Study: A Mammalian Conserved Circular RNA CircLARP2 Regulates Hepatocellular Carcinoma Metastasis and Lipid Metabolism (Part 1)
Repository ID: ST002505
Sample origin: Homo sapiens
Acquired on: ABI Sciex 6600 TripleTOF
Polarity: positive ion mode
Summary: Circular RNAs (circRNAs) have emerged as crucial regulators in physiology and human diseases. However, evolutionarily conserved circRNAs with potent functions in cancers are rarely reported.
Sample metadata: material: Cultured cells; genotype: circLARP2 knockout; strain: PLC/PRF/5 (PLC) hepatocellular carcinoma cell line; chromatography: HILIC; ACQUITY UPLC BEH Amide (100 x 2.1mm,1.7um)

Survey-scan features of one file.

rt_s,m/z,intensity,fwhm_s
729,768.587,1.0e7,14
729,385.273,6.7e6,11
729,808.664,6.3e6,8
729,837.618,4.4e6,8
729,632.633,3.8e6,9
729,990.743,3.4e6,6
729,794.686,3.3e6,8
729,625.518,2.9e6,7
729,980.700,2.8e6,7
729,647.500,2.3e6,8
729,1586.240,1.9e6,8
729,639.570,1.8e6,11
729,781.656,1.7e6,8
729,1265.844,8.9e6,7
729,642.544,3.0e6,7
729,1287.824,2.0e6,6
730,269.211,2.1e6,12
730,1247.832,1.8e6,8
731,831.693,2.2e7,11
731,820.617,9.6e6,24
731,1571.274,6.6e6,6
731,892.677,5.8e6,20
731,1560.223,2.4e6,6
731,932.701,1.9e6,6
732,742.573,1.9e7,9
732,851.670,1.8e7,10
732,734.566,6.3e6,28
732,764.638,5.2e6,5
732,1575.248,4.8e6,9
732,782.649,4.2e6,5
732,1570.248,3.7e6,7
732,1518.213,3.5e6,8
732,805.678,3.1e6,6
732,853.677,2.4e6,11
732,601.554,2.1e6,6
732,1594.246,1.6e6,7
732,1544.235,1.3e7,6
733,1568.228,1.8e6,4
734,823.639,1.6e7,10
734,825.615,5.1e6,14
734,1574.244,4.3e6,8
734,850.628,3.9e6,9
734,1600.258,3.3e6,6
734,830.606,1.9e6,8
734,603.495,1.6e6,6
735,1220.870,3.1e6,6
736,972.733,3.3e6,13
736,1213.767,2.4e6,8
736,808.579,2.0e6,17
736,593.549,1.6e6,7
737,804.589,2.6e7,6
737,813.685,1.8e7,14
737,825.687,1.2e7,7
737,824.611,1.0e7,13
737,1157.803,8.5e6,5
737,1520.236,8.4e6,6
737,1192.838,3.7e6,6
737,657.580,3.3e6,10
737,826.571,2.1e6,7
737,663.571,1.7e6,7
737,780.589,1.8e7,17
737,893.680,3.6e6,17
737,835.664,1.7e6,10
738,1496.234,4.3e6,5
738,626.587,3.8e6,7
738,610.624,3.6e6,7
738,810.597,2.9e6,23
738,666.686,1.9e6,6
739,627.534,1.1e7,10
739,568.565,7.8e6,5
739,613.555,4.4e6,7
739,1131.787,4.3e6,4
739,1502.187,1.6e6,4
739,1528.198,1.6e6,5
739,1171.779,1.7e7,6
739,854.662,1.4e7,14
739,649.515,1.0e7,10
739,1149.797,1.0e7,7
739,282.279,4.5e6,7
739,776.559,4.1e6,7
739,587.548,3.0e6,6
739,310.310,2.7e6,8
739,653.549,2.5e6,10
739,629.511,2.4e6,6
739,550.555,2.1e6,6
739,711.529,1.9e6,5
739,666.582,1.6e6,10
739,363.289,1.6e6,7
740,1522.248,6.7e6,11
740,609.523,2.1e6,10
741,1179.844,2.8e6,7
741,788.672,1.9e6,10
741,1529.206,1.8e6,8
742,630.617,2.4e7,7
742,1116.776,2.1e7,7
742,264.268,5.7e6,11
742,650.519,3.9e6,10
742,954.723,3.7e6,14
742,311.236,2.3e6,9
742,518.529,2.0e6,5
742,792.671,1.8e6,9
743,644.560,6.3e6,10
743,612.607,3.2e6,7
743,672.591,2.5e6,10
743,648.627,2.4e6,7
743,1470.942,1.9e6,6
744,646.612,3.2e6,7
744,1574.283,3.0e6,5
744,665.586,2.1e6,8
744,877.687,2.6e6,11
744,737.545,2.5e6,9
744,1598.278,1.7e6,8
744,828.587,1.6e6,5
745,631.565,2.2e7,8
745,1108.771,2.2e7,7
745,1090.760,8.2e6,6
745,1548.267,7.6e6,9
745,853.678,3.2e6,9
745,813.593,2.7e6,11
745,686.571,2.5e6,7
745,821.618,2.3e6,17
745,1361.863,2.1e6,6
746,1130.753,1.5e7,7
746,604.602,1.0e7,8
746,794.565,4.8e6,7
746,864.606,1.7e6,7
746,1339.881,1.6e6,6
747,341.305,1.8e6,11
747,691.526,1.7e6,11
747,916.678,2.0e7,8
747,812.589,5.9e6,8
747,860.651,5.8e6,8
747,846.634,5.7e6,10
747,876.684,4.2e6,15
747,620.597,3.7e6,9
747,649.540,2.7e6,6
747,938.659,2.1e6,8
749,872.649,7.4e6,8
749,588.571,2.4e6,6
750,760.621,1.1e7,11
750,562.555,9.1e6,5
750,890.662,7.1e6,7
750,602.548,2.8e6,6
750,847.636,2.8e6,9
750,580.565,2.1e6,6
750,808.579,1.7e6,10
751,794.641,6.1e6,9
751,726.540,4.9e6,6
751,782.565,4.0e6,14
751,364.261,3.2e6,7
751,942.693,2.1e6,8
752,822.633,2.6e7,9
752,787.639,7.7e6,11
752,563.538,3.5e6,7
752,1504.204,2.6e6,10
753,778.654,1.1e7,7
753,367.320,4.6e6,8
753,838.609,2.6e6,4
753,778.571,2.5e6,8
753,490.329,2.2e6,7
754,651.553,2.4e7,6
754,674.628,9.1e6,5
754,666.639,9.1e6,6
754,611.560,8.6e6,6
754,796.664,8.2e6,6
754,828.686,8.1e6,6
754,622.612,7.3e6,7
754,798.599,6.9e6,7
754,616.602,5.7e6,7
754,619.565,5.6e6,9
754,568.566,4.4e6,6
754,1486.156,3.2e6,6
754,657.581,3.2e6,7
754,667.527,3.0e6,6
754,1434.126,2.4e6,6
754,1482.122,2.3e6,6
754,1482.941,2.1e6,7
754,1490.151,2.0e6,6
754,1600.296,1.9e6,8
754,768.523,1.9e6,8
754,875.670,1.8e6,8
754,1373.863,1.7e6,6
754,646.596,1.7e6,5
754,274.273,1.6e6,41
754,709.514,1.6e6,7
754,251.200,1.9e6,52
755,752.556,2.5e7,9
755,1530.221,4.3e6,6
755,1347.849,3.2e6,4
755,793.636,2.1e6,10
755,803.691,1.9e6,5
755,880.678,1.6e6,9
756,786.636,1.9e7,22
756,780.589,1.7e7,6
756,648.519,1.6e7,4
756,392.292,1.6e7,6
756,1460.140,1.5e7,6
756,625.443,1.5e7,4
756,339.289,1.3e7,7
756,614.587,6.5e6,5
